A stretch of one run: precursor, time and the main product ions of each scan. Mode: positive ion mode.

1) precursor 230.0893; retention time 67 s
mz	95.0511	99.0472	105.0350	106.0364	107.0862	108.0204	123.0376	131.0823	134.0146	136.0162	147.9688	151.0403	152.0421	167.0703
RelativeIntensity	0.111	0.054	0.172	0.120	0.069	0.199	0.049	0.056	0.053	0.056	0.060	1.000	0.142	0.065

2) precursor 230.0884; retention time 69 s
mz	91.0555	95.0486	105.0326	107.0903	108.0202	123.0474	140.0638	151.0396	152.0417	163.0342	165.0480	167.0728	203.0303	203.0664
RelativeIntensity	0.061	0.043	0.330	0.070	0.196	0.070	0.117	1.000	0.161	0.052	0.057	0.063	0.074	0.065

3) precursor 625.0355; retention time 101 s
mz	289.9405	291.9335	309.9507	331.9531	351.9616	393.9705	413.9774	415.9732	455.9866	475.9926	477.9901	540.0059	541.0073	558.0149	622.0286	623.0308
RelativeIntensity	0.027	0.022	0.025	0.038	0.032	0.051	0.034	0.035	0.066	0.048	0.074	0.186	0.044	0.076	1.000	0.351

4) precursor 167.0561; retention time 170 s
mz	84.9577	104.9843	115.0016	119.0896	120.9747	132.9884	133.0146	134.0136	138.9865	151.0239
RelativeIntensity	0.203	0.223	0.372	0.203	0.236	0.230	0.419	0.182	0.203	1.000

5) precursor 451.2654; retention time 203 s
mz	97.0317	124.0872	149.0049	151.0367	179.0710	183.1004	193.1251	199.1137	204.1128	208.1068	209.1164	223.1469	239.0687	249.1499	251.0721	260.9281	263.0878	267.1570	285.1172	287.0742	299.1566	307.1510	337.2015	433.2249	435.2634	449.2108	449.2480	451.2651
RelativeIntensity	0.122	0.129	0.118	0.129	0.118	0.111	0.129	0.111	0.122	0.114	0.173	0.114	0.140	0.188	0.111	0.114	0.111	0.100	0.148	0.118	0.122	0.100	0.118	0.144	0.210	0.369	0.196	1.000

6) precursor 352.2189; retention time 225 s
mz	77.0406	95.0841	104.0599	109.0654	123.0800	128.0674	134.1046	135.0541	135.0805	151.1134	153.0911	159.0730	189.1260	208.1299	217.1578	221.0493	223.1321	231.0787	251.0356	300.1706	309.1588	333.2040	334.9272	350.2097	352.2177
RelativeIntensity	0.109	0.085	0.085	0.085	0.087	0.092	0.112	0.085	0.080	0.164	0.164	0.075	0.094	0.080	0.080	0.070	0.132	0.094	0.099	0.107	0.085	0.440	0.082	0.127	1.000

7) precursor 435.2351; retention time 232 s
mz	79.0533	97.1046	107.0491	128.0652	129.1039	147.0425	149.0615	151.0417	159.1032	165.0226	170.0930	177.1274	181.0181	181.0516	182.0753	189.1617	207.1027	233.1196	257.0856	264.1297	279.1561	293.1409	298.9881	417.2642	418.2314	419.2687	433.2462	435.2355
RelativeIntensity	0.146	0.161	0.157	0.146	0.131	0.183	0.154	0.139	0.142	0.142	0.135	0.315	0.135	0.221	0.131	0.161	0.214	0.198	0.169	0.154	0.157	0.180	0.135	0.172	0.169	0.243	0.431	1.000

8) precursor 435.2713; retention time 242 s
mz	104.0275	109.1025	120.0915	129.0564	153.0909	168.0809	189.0850	193.1152	213.1153	214.1253	219.0908	235.0999	243.0978	263.0826	265.1301	269.0789	309.1974	335.1880	347.2366	377.2301	391.2030	416.2565	417.2600	419.2736	420.2804	433.2232	433.2562	435.2704
RelativeIntensity	0.051	0.054	0.054	0.063	0.088	0.065	0.062	0.060	0.063	0.056	0.071	0.082	0.074	0.074	0.059	0.060	0.054	0.070	0.054	0.113	0.054	0.071	0.071	0.057	0.153	0.105	0.161	1.000

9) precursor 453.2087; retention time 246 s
mz	79.0533	109.0675	129.0519	133.0981	139.0570	153.0922	159.1207	166.0936	169.0504	194.1017	204.0390	209.0773	223.0488	235.0968	239.0811	247.0914	251.1270	287.1274	293.1390	305.1751	309.1678	315.1248	318.0953	333.1947	335.1787	433.2536	451.2656	453.2078
RelativeIntensity	0.066	0.113	0.070	0.070	0.066	0.084	0.119	0.066	0.068	0.072	0.068	0.222	0.066	0.084	0.068	0.066	0.076	0.070	0.088	0.092	0.148	0.096	0.068	0.068	0.066	0.133	0.571	1.000

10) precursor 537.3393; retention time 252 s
mz	105.0680	109.0640	125.0564	131.0549	131.0823	135.0819	149.1000	167.0677	181.0796	183.1067	189.1288	205.0900	252.1696	259.1780	265.1455	275.1089	285.1189	288.2362	310.1659	325.1055	391.2108	394.1784	419.2213	420.2325	421.2566	519.2891	535.3203	537.3355
RelativeIntensity	0.160	0.145	0.085	0.094	0.097	0.165	0.085	0.087	0.097	0.085	0.090	0.087	0.094	0.085	0.126	0.087	0.092	0.085	0.097	0.131	0.123	0.092	0.174	0.099	0.097	0.109	0.525	1.000

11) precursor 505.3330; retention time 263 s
mz	109.0633	119.0832	125.0965	137.0611	143.0921	153.0947	167.1064	171.1021	174.0715	175.1135	175.1451	191.0673	191.1058	192.1202	195.1157	227.1249	247.1447	253.1224	260.1567	301.1267	349.1811	351.1737	365.1020	391.2430	405.1262	405.3186	503.2933	505.3356
RelativeIntensity	0.065	0.066	0.113	0.111	0.066	0.059	0.061	0.074	0.066	0.068	0.059	0.061	0.072	0.061	0.063	0.089	0.070	0.066	0.068	0.078	0.059	0.109	0.065	0.063	0.063	0.076	0.087	1.000

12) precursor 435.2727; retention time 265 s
mz	84.0852	97.1007	107.0841	108.0445	125.0995	131.0914	141.0957	149.0997	151.1087	153.0906	157.0966	165.0916	187.0830	189.1115	227.1225	245.1398	277.1969	289.0887	294.1470	305.1764	319.1865	333.2024	335.1750	375.2067	377.2367	433.2213	433.2535	435.2730
RelativeIntensity	0.084	0.081	0.086	0.076	0.086	0.106	0.076	0.084	0.091	0.081	0.104	0.076	0.094	0.165	0.129	0.114	0.081	0.091	0.081	0.078	0.078	0.081	0.086	0.084	0.099	0.192	0.517	1.000

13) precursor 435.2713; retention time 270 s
mz	97.0594	97.1026	109.0300	111.0828	133.1042	145.1025	146.1093	147.0786	155.0251	167.0738	171.1046	193.0874	213.1290	215.1083	243.1081	243.1561	251.0797	265.1104	266.1783	278.0961	314.2496	333.2174	351.1460	387.2268	417.2560	418.2623	433.2562	435.2713
RelativeIntensity	0.043	0.039	0.037	0.042	0.042	0.040	0.036	0.041	0.045	0.037	0.072	0.039	0.052	0.042	0.041	0.041	0.039	0.053	0.043	0.037	0.037	0.037	0.045	0.042	0.094	0.039	0.195	1.000

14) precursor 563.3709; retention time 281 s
mz	133.1022	157.0177	157.1025	173.1007	177.0515	197.1328	201.0913	223.1441	241.1518	251.1604	314.1016	337.2006	347.2040	357.0233	362.1060	399.2316	404.1088	421.2199	447.2786	449.2005	449.2914	450.2856	489.3520	507.0669	561.2159	561.2908	561.3425	563.3727
RelativeIntensity	0.047	0.050	0.076	0.044	0.069	0.051	0.047	0.047	0.046	0.046	0.061	0.055	0.060	0.054	0.051	0.051	0.050	0.051	0.115	0.051	0.047	0.053	0.065	0.046	0.047	0.075	0.130	1.000

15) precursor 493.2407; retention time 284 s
mz	98.9798	106.0705	109.0612	119.0861	138.1426	145.0985	146.9483	149.1022	155.0871	164.1159	171.0422	173.1059	185.1324	191.1085	211.0937	227.1292	230.1864	241.1331	249.1075	256.1125	258.2010	275.1178	282.1759	305.1322	491.2684	491.2970	491.3430	493.2406
RelativeIntensity	0.067	0.063	0.059	0.068	0.058	0.097	0.061	0.068	0.058	0.059	0.061	0.063	0.086	0.065	0.067	0.059	0.063	0.058	0.144	0.058	0.056	0.061	0.072	0.072	0.139	0.122	0.063	1.000

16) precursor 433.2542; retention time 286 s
mz	98.9778	107.0860	123.1263	125.0978	133.1060	135.0780	149.1046	152.0590	155.0027	175.1002	189.0957	189.1041	196.1015	205.0299	221.0871	227.1331	233.0255	233.1933	245.1403	247.1288	250.0646	261.0342	271.1380	319.1089	331.2055	349.1462	431.2387	433.2567
RelativeIntensity	0.096	0.082	0.087	0.134	0.090	0.098	0.085	0.117	0.082	0.096	0.068	0.079	0.082	0.082	0.082	0.085	0.071	0.104	0.164	0.131	0.082	0.098	0.071	0.068	0.090	0.104	0.167	1.000

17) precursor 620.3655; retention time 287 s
mz	204.9749	246.9214	287.9460	289.9471	311.9495	331.9537	333.9498	349.9664	351.9618	352.9451	353.9561	371.9693	373.9580	391.9720	393.9718	395.9611	413.9755	414.9634	415.9721	455.9896	457.9839	475.9938	477.9869	478.9879	494.0047	540.0072	541.0063	558.0159
RelativeIntensity	0.048	0.065	0.054	0.065	0.084	0.079	0.054	0.046	0.168	0.050	0.086	0.078	0.073	0.050	0.256	0.051	0.135	0.057	0.174	0.182	0.081	0.293	0.335	0.043	0.044	1.000	0.100	0.399

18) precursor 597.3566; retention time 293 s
mz	117.0728	121.0655	122.0679	124.0495	127.0748	151.0783	185.0809	221.1138	225.1384	233.1142	245.1284	267.1538	277.0642	280.1489	280.1889	293.1388	299.1738	307.1923	363.2169	368.2095	395.2050	420.2356	427.2819	436.2779	439.2405	595.3027	595.3432	597.3559
RelativeIntensity	0.073	0.067	0.069	0.073	0.067	0.067	0.083	0.073	0.067	0.067	0.113	0.099	0.087	0.075	0.081	0.071	0.071	0.077	0.067	0.083	0.117	0.073	0.077	0.087	0.071	0.099	0.188	1.000

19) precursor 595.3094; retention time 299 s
mz	79.0533	99.0441	109.0633	109.0943	111.0774	123.0403	133.1010	143.0683	167.0884	184.0719	209.0782	227.1293	233.1183	327.1772	351.2163	377.1944	407.2057	408.2128	409.2198	410.2288	423.2032	425.2882	435.2001	437.2148	592.3088	593.2856	593.3291	595.3095
RelativeIntensity	0.091	0.109	0.135	0.080	0.080	0.085	0.083	0.083	0.098	0.083	0.272	0.128	0.089	0.080	0.141	0.085	0.235	0.143	0.178	0.141	0.111	0.109	0.261	0.146	0.087	0.128	0.296	1.000

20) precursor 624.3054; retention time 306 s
mz	209.0779	287.9491	291.9411	331.9567	351.9633	393.9708	415.9707	455.9879	475.9948	477.9895	540.0048	541.0048	558.0140	622.0289	624.3049
RelativeIntensity	0.028	0.026	0.023	0.037	0.021	0.040	0.023	0.046	0.049	0.062	0.150	0.030	0.072	1.000	0.037

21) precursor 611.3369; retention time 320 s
mz	93.0752	96.0907	105.0691	125.0956	142.9373	147.1146	147.1511	149.0730	173.0849	211.0939	227.1350	241.1423	244.0704	271.1532	293.1696	321.0606	321.2034	333.1510	365.1856	421.2141	423.1971	423.2333	424.2036	437.2114	451.2203	557.3308	609.3266	611.3350
RelativeIntensity	0.098	0.090	0.098	0.148	0.093	0.111	0.093	0.101	0.090	0.132	0.124	0.093	0.101	0.093	0.093	0.146	0.098	0.101	0.098	0.106	0.222	0.103	0.122	0.138	0.095	0.095	0.206	1.000

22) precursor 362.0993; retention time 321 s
mz	95.0483	105.0355	109.1001	147.1192	151.0392	152.0413	229.0855	232.0775	256.0057	258.0202	267.0314	274.0172	278.0504	279.0518	285.0421	286.0475	288.0314	301.0169	303.0535	304.0588	306.0468	314.9942	317.0021	319.0291	321.0656	322.0699	326.0720	360.0283
RelativeIntensity	0.086	0.092	0.070	0.052	0.693	0.117	0.466	0.060	0.125	0.049	0.254	0.091	0.113	0.042	0.210	0.069	0.043	0.067	0.569	0.131	0.052	0.083	0.043	0.086	1.000	0.147	0.048	0.043

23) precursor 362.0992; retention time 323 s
mz	95.0488	105.0334	108.0243	151.0392	153.0451	229.0864	230.0888	232.0791	252.0167	256.0103	257.0064	267.0311	268.0381	274.0154	277.0165	277.0414	278.0461	285.0427	286.0501	292.0271	301.0190	303.0549	304.0585	306.0437	307.0482	319.0246	321.0642	322.0688
RelativeIntensity	0.096	0.101	0.060	0.867	0.052	0.477	0.090	0.078	0.068	0.057	0.063	0.260	0.109	0.106	0.048	0.043	0.134	0.314	0.069	0.057	0.054	0.759	0.145	0.057	0.044	0.107	1.000	0.215

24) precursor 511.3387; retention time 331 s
mz	89.0617	99.0412	109.0654	121.0629	133.0964	134.0331	135.1174	147.1222	149.1339	163.0840	179.1473	181.0716	184.0718	189.0357	193.1263	217.0825	219.1019	245.1326	271.1706	282.0756	337.1577	351.1400	424.2907	437.3020	467.2654	468.2669	493.2430	511.3397
RelativeIntensity	0.069	0.063	0.075	0.094	0.084	0.067	0.078	0.084	0.065	0.067	0.122	0.076	0.078	0.080	0.069	0.098	0.075	0.069	0.067	0.076	0.063	0.067	0.063	0.075	0.100	0.065	0.069	1.000

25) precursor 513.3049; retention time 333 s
mz	85.0257	85.0687	86.0948	95.0847	120.0849	121.0996	137.0797	141.0898	161.0962	176.1268	179.1526	197.0816	204.1043	209.1164	223.1386	257.0822	261.1598	264.2001	269.0615	301.0901	307.1645	386.3143	451.2809	459.3145	467.2628	468.2618	511.3406	513.3055
RelativeIntensity	0.054	0.065	0.054	0.065	0.053	0.053	0.057	0.049	0.051	0.054	0.057	0.064	0.053	0.064	0.056	0.053	0.057	0.054	0.051	0.051	0.067	0.051	0.056	0.053	1.000	0.169	0.100	0.108

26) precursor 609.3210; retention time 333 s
mz	109.0986	163.1476	167.0497	183.1273	184.0761	195.0970	208.1442	211.0968	223.0934	227.1286	231.1260	247.0913	291.1322	291.1952	339.2561	342.1232	365.1932	395.1766	399.2329	419.7618	421.2212	422.2239	432.1740	437.2084	575.3193	607.3443	607.3806	609.3243
RelativeIntensity	0.072	0.089	0.070	0.072	0.070	0.145	0.068	0.169	0.085	0.177	0.070	0.072	0.072	0.074	0.087	0.070	0.070	0.101	0.099	0.074	0.155	0.137	0.081	0.153	0.089	0.076	0.113	1.000

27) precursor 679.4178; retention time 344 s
mz	121.0800	125.1039	127.0463	127.1159	145.1002	146.1119	169.1334	184.0730	189.1251	211.1026	236.0946	243.1196	249.1085	259.1685	283.1504	315.0518	335.1801	417.2177	421.2977	435.2375	443.2148	452.2193	453.2685	477.2484	491.3032	507.2433	677.3501	679.4182
RelativeIntensity	0.094	0.151	0.072	0.070	0.072	0.084	0.072	0.139	0.080	0.074	0.080	0.090	0.123	0.090	0.078	0.080	0.082	0.092	0.106	0.080	0.092	0.096	0.080	0.100	0.086	0.080	0.286	1.000

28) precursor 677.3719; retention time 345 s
mz	95.0861	124.1241	125.0968	133.0895	137.0611	143.0707	167.1078	169.1048	182.1209	184.0731	209.1568	225.1057	227.1283	237.1789	243.1226	269.1498	339.1591	342.2596	407.2735	425.3210	453.2498	493.3065	515.3147	516.3180	617.3717	639.4280	675.4000	677.3699
RelativeIntensity	0.135	0.090	0.135	0.140	0.115	0.100	0.112	0.090	0.085	0.117	0.127	0.090	0.298	0.088	0.088	0.097	0.107	0.100	0.088	0.085	0.090	0.095	0.215	0.132	0.102	0.117	0.248	1.000

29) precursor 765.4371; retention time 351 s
mz	119.0832	173.1348	183.1436	186.1500	189.1152	197.1321	211.1286	252.1223	265.1010	275.1997	289.1804	324.2029	336.2371	337.2493	351.2109	361.1934	368.2345	399.1813	399.2397	414.2762	415.2282	437.2086	521.3410	577.3312	579.3304	625.2965	763.4274	765.4370
RelativeIntensity	0.138	0.088	0.117	0.088	0.086	0.088	0.096	0.086	0.091	0.091	0.099	0.086	0.086	0.086	0.104	0.088	0.096	0.094	0.122	0.094	0.138	0.158	0.120	0.158	0.120	0.086	0.244	1.000

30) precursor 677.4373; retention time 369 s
mz	89.0580	96.0899	97.1012	109.1003	133.0866	155.1441	177.1123	178.1163	185.1323	191.1812	221.1383	239.1492	243.1242	247.2433	267.1895	283.1757	309.1875	309.2781	310.2820	311.2818	333.1464	365.2658	367.2356	370.0802	393.2103	437.2371	437.3028	551.2991
RelativeIntensity	0.082	0.048	0.041	0.065	0.169	0.044	0.124	0.082	0.040	0.043	0.090	0.072	0.041	0.046	0.040	0.049	0.049	1.000	0.269	0.070	0.042	0.071	0.048	0.071	0.080	0.048	0.039	0.051

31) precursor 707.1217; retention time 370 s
mz	87.0456	89.0584	133.0860	149.1332	159.0751	177.1111	184.0731	187.1144	189.1227	215.1011	239.1462	245.1337	265.2523	275.1515	275.1988	309.2316	309.2793	310.2828	311.2829	327.2451	393.2204	394.3322	453.3288	463.2709	657.3620	701.3834	703.4260	705.4295
RelativeIntensity	0.055	0.085	0.120	0.050	0.055	0.191	0.117	0.049	0.060	0.051	0.057	0.062	0.061	0.049	0.063	0.051	1.000	0.205	0.051	0.050	0.093	0.050	0.055	0.059	0.054	0.061	0.054	0.064

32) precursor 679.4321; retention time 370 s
mz	89.0600	95.0834	115.0795	121.0995	131.0721	133.0864	140.0685	144.0751	177.1123	184.0729	189.1133	191.1290	193.1593	221.1379	265.2511	283.1766	291.1955	309.2791	310.2826	325.2186	385.1741	393.2068	436.3276	443.2530	481.2616	526.2899	677.3516	677.4030
RelativeIntensity	0.047	0.088	0.061	0.080	0.056	0.129	0.061	0.049	0.141	0.073	0.042	0.046	0.063	0.059	0.049	0.059	0.044	1.000	0.122	0.043	0.048	0.069	0.047	0.049	0.070	0.047	0.112	0.103

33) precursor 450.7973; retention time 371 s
mz	83.0493	84.0870	90.9320	95.0817	96.0887	109.1035	117.0921	121.1014	133.0864	141.0483	144.1086	149.1434	165.1734	177.0901	179.1261	183.1784	191.0010	227.2009	228.2048	229.2084	266.1230	328.1717	365.1359	377.2195	415.2612	433.1819	449.2936
RelativeIntensity	0.027	0.037	0.028	0.036	0.029	0.028	0.038	0.045	0.036	0.028	0.030	0.027	0.031	0.037	0.037	0.027	0.029	1.000	0.268	0.042	0.029	0.036	0.042	0.084	0.029	0.029	0.025

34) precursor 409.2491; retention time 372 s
mz	89.0563	93.0685	99.0412	100.0466	116.0237	122.0702	123.1175	131.0845	145.0162	152.0616	154.0844	161.0690	181.1279	201.1679	227.2009	228.2066	243.1344	277.0962	309.2323	333.1838	340.3208	406.7331	407.2387	409.2513
RelativeIntensity	0.121	0.091	0.158	0.125	0.147	0.113	0.132	0.128	0.132	0.245	0.113	0.155	0.140	0.155	1.000	0.257	0.083	0.102	0.121	0.121	0.140	0.140	0.113	0.091

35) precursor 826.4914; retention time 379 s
mz	83.0875	95.0861	125.0949	126.0999	133.0859	163.1158	171.1087	184.0757	189.1128	207.1055	218.1450	223.1262	227.1285	228.1318	239.2377	245.1390	246.1400	284.1833	303.2038	313.2726	314.2777	325.2783	326.2810	483.3679	484.3681	776.0092	823.4704	824.4879
RelativeIntensity	0.059	0.084	0.077	0.061	0.082	0.053	0.117	0.108	0.233	0.051	0.055	0.066	0.907	0.123	0.058	1.000	0.094	0.055	0.053	0.730	0.129	0.276	0.066	0.507	0.159	0.051	0.067	0.058

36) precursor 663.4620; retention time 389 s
mz	90.0644	96.0844	103.0770	133.0688	133.0886	145.1018	147.0878	157.0860	159.1232	184.0762	205.1404	227.1249	228.1305	253.1618	283.2083	293.1844	310.2780	333.1463	368.2250	417.3093	426.3235	475.3328	536.3199	608.8776	609.4106	610.4236	661.4001	663.4650
RelativeIntensity	0.059	0.055	0.061	0.061	0.099	0.100	0.055	0.062	0.059	0.087	0.059	0.091	0.064	0.079	0.059	0.068	0.062	0.108	0.067	0.065	0.058	0.061	0.056	0.065	0.087	0.087	0.068	1.000

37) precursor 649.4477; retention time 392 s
mz	87.0453	97.1032	109.1006	123.0811	133.0857	165.0991	166.1268	203.1437	221.1560	227.1254	231.9996	235.1398	238.8562	245.7657	265.1813	270.2287	292.2188	313.1631	333.1666	334.2421	358.1714	407.2730	439.3278	463.2834	469.0923	647.3389	647.4018	649.4504
RelativeIntensity	0.032	0.029	0.038	0.051	0.030	0.037	0.032	0.041	0.031	0.040	0.031	0.031	0.030	0.031	0.035	0.034	0.033	0.044	0.047	0.032	0.031	0.032	0.031	0.034	0.034	0.091	0.032	1.000

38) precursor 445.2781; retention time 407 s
mz	93.0733	109.1016	111.1194	119.0875	121.0689	121.0974	133.0918	135.0471	141.1217	142.9516	174.0662	184.0583	255.2337	264.2067	265.1365	309.2829	321.2320	324.2924	359.0278	369.2958	426.0523	443.2287	443.3337	445.2813
RelativeIntensity	0.021	0.021	0.024	0.032	0.023	0.027	0.021	0.021	0.023	0.023	0.025	0.021	0.107	0.021	0.021	0.058	0.032	0.021	0.024	0.024	0.023	0.027	1.000	0.039

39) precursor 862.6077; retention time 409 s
mz	88.9622	109.1028	133.0855	137.1274	145.1025	177.1148	194.1238	211.1140	221.0103	227.1242	255.2326	256.2335	275.1386	311.2879	333.1475	369.2346	381.2973	395.7813	427.3027	428.3032	521.2999	528.2339	551.3378	552.3348	703.4688	802.5551	860.5569	862.6093
RelativeIntensity	0.039	0.042	0.132	0.047	0.041	0.060	0.042	0.048	0.042	0.057	1.000	0.211	0.041	0.063	0.052	0.041	0.046	0.046	0.042	0.058	0.052	0.052	0.047	0.043	0.043	0.043	0.047	0.084

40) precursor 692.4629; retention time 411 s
mz	133.0872	184.0742	255.2346	256.2376	257.2371	283.2651	284.2686	333.1476	391.2010	421.2448	463.2521	692.4620
RelativeIntensity	0.013	0.014	0.014	0.013	0.020	0.033	0.014	0.027	0.012	0.016	0.024	1.000

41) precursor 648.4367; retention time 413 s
mz	89.0613	158.0872	165.0914	175.1448	179.0714	183.1136	207.0650	217.1633	228.1783	235.1342	255.2460	256.2395	269.1526	283.2624	284.2682	286.2343	287.1920	311.2598	419.2212	435.3379	439.3526	611.3608	626.3514	645.4010	645.7573	646.2867	646.4359	648.4354
RelativeIntensity	0.066	0.038	0.037	0.052	0.036	0.047	0.036	0.041	0.038	0.037	0.054	0.048	0.037	0.155	0.047	0.038	0.040	0.043	0.057	0.040	0.037	0.037	0.038	0.038	0.043	0.075	0.046	1.000

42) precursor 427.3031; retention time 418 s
mz	85.0314	93.0705	111.0059	121.1050	122.1009	143.0706	144.0584	144.1038	145.0976	151.1175	156.0035	159.1181	161.1318	181.0688	185.0971	191.1280	247.1319	275.2804	309.2835	310.3174	311.2362	311.2944	312.2968	323.1497	324.3266	325.3318	387.7637	427.3016
RelativeIntensity	0.028	0.027	0.027	0.026	0.029	0.031	0.027	0.028	0.025	0.025	0.027	0.042	0.026	0.033	0.027	0.037	0.027	0.036	0.053	0.028	0.027	1.000	0.083	0.032	0.206	0.031	0.026	0.625

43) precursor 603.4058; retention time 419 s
mz	109.1070	111.0794	117.0684	131.1073	135.1188	151.1468	159.1196	162.0581	163.1220	171.1039	177.1290	181.0875	227.1308	235.1588	262.1647	289.0818	307.1066	307.1887	313.2653	333.1734	345.3166	397.2243	455.2177	559.3180	581.7374	590.8798	601.3745	603.4056
RelativeIntensity	0.064	0.058	0.059	0.061	0.095	0.064	0.064	0.058	0.073	0.058	0.063	0.059	0.073	0.058	0.061	0.063	0.070	0.119	0.068	0.064	0.064	0.064	0.059	0.090	0.061	0.064	0.117	1.000

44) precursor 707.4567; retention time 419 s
mz	89.0571	95.0840	121.0995	133.0572	133.0853	145.0811	177.1102	184.0711	189.1138	211.0941	227.1288	233.1648	283.1812	283.2635	284.2658	333.1412	353.2289	377.2141	397.2204	415.2337	437.2225	501.3665	521.3432	704.8263	705.3815	705.4180	705.5931	707.4610
RelativeIntensity	0.199	0.226	0.102	0.097	0.124	0.093	0.140	0.169	0.115	0.093	0.298	0.090	0.124	1.000	0.126	0.138	0.090	0.115	0.097	0.093	0.099	0.102	0.169	0.106	0.327	0.431	0.104	0.497

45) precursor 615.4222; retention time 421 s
mz	95.0820	113.0929	133.0856	139.0734	151.1102	155.0945	177.1131	207.0137	210.1255	217.1688	229.1702	239.1857	265.1007	283.2605	311.2973	405.2523	406.7269	413.8868	453.3079	471.2992	519.3237	558.3839	558.9864	582.3190	595.3226	612.2876	613.3708	615.4192
RelativeIntensity	0.058	0.067	0.064	0.073	0.064	0.080	0.090	0.077	0.058	0.084	0.062	0.084	0.062	0.138	0.168	0.065	0.060	0.064	0.064	0.153	0.065	0.073	0.067	0.069	0.095	0.062	0.116	1.000

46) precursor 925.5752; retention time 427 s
mz	140.0756	141.1240	159.1231	232.1271	309.2827	311.1635	311.2961	312.1502	329.0815	333.1470	334.1494	351.1584	353.2611	454.3683	462.3495	615.4237	616.4256	617.4288	618.4175	627.3491	645.2771	789.9727	921.5872	922.5670	923.4598	923.5233	923.5720	925.5876
RelativeIntensity	0.029	0.033	0.029	0.028	0.033	0.054	0.064	0.030	0.031	0.192	0.048	0.041	0.029	0.028	0.028	1.000	0.354	0.055	0.033	0.028	0.031	0.041	0.034	0.041	0.030	0.037	0.035	0.083

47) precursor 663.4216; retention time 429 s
mz	121.1016	184.0748	333.1461	334.1492	335.1533	351.1548	353.2660	354.2684	661.3510	661.4460
RelativeIntensity	0.021	0.033	1.000	0.234	0.044	0.027	0.421	0.106	0.064	0.034

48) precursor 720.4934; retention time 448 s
mz	89.0589	109.1094	133.0889	166.0908	175.1010	177.1120	184.0709	187.0964	210.1172	227.1262	284.2685	309.2782	311.2936	312.2966	313.2993	349.2725	377.2159	409.2939	419.2246	481.3514	507.2777	515.3192	523.2621	702.3896	714.9655	717.4553	718.4430	720.4923
RelativeIntensity	0.058	0.052	0.094	0.089	0.056	0.107	0.045	0.041	0.046	0.058	0.060	0.049	0.717	0.218	0.081	0.043	0.094	0.070	0.067	0.045	0.050	0.062	0.056	0.056	0.044	0.109	0.122	1.000

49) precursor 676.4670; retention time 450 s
mz	89.0600	124.0808	133.0856	165.1295	184.0747	210.1196	227.1293	274.1537	283.1765	285.2672	309.2825	311.2947	312.2988	313.3065	333.1478	347.2580	361.2444	377.2228	379.2024	421.2375	471.2944	497.4086	516.8166	525.2866	661.4409	673.7352	674.4415	676.4644
RelativeIntensity	0.062	0.044	0.092	0.046	0.121	0.048	0.055	0.048	0.046	0.055	0.058	1.000	0.248	0.045	0.071	0.081	0.082	0.055	0.046	0.051	0.063	0.046	0.046	0.056	0.054	0.046	0.052	0.658

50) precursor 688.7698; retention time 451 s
mz	89.0586	95.0849	99.1086	109.0674	121.1026	133.0873	153.0995	177.1127	189.1135	192.1256	199.0932	221.1403	227.1256	309.2776	311.2935	312.2967	313.3055	321.2029	333.1869	377.2147	378.2174	393.2353	471.2875	483.3637	485.3046	497.3407	516.2920	650.4068
RelativeIntensity	0.127	0.041	0.039	0.047	0.051	0.166	0.040	0.079	0.041	0.041	0.056	0.041	0.045	0.041	1.000	0.246	0.045	0.043	0.050	0.091	0.048	0.044	0.047	0.051	0.043	0.046	0.043	0.051

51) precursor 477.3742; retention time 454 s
mz	81.0632	97.0928	99.0452	121.0974	123.0822	147.1237	150.1033	159.1187	165.0967	184.1366	199.1461	223.1440	251.0489	252.0431	261.2564	269.1562	283.2629	284.2672	307.1080	308.1092	309.1133	363.1718	365.1837	375.3831	377.2097	402.3212	419.2235	431.3589
RelativeIntensity	0.069	0.067	0.059	0.067	0.076	0.143	0.061	0.132	0.072	0.072	0.058	0.058	0.108	0.058	0.059	0.058	1.000	0.197	0.102	0.080	0.061	0.141	0.067	0.061	0.061	0.059	0.067	0.082

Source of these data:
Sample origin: Homo sapiens
Acquired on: maXis
Side: Left
Extract: methanol 100%
Material: face skin swab
Method: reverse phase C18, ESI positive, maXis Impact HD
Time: clinic visit
Clinical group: transplant recipients, chronic illness
Treatment: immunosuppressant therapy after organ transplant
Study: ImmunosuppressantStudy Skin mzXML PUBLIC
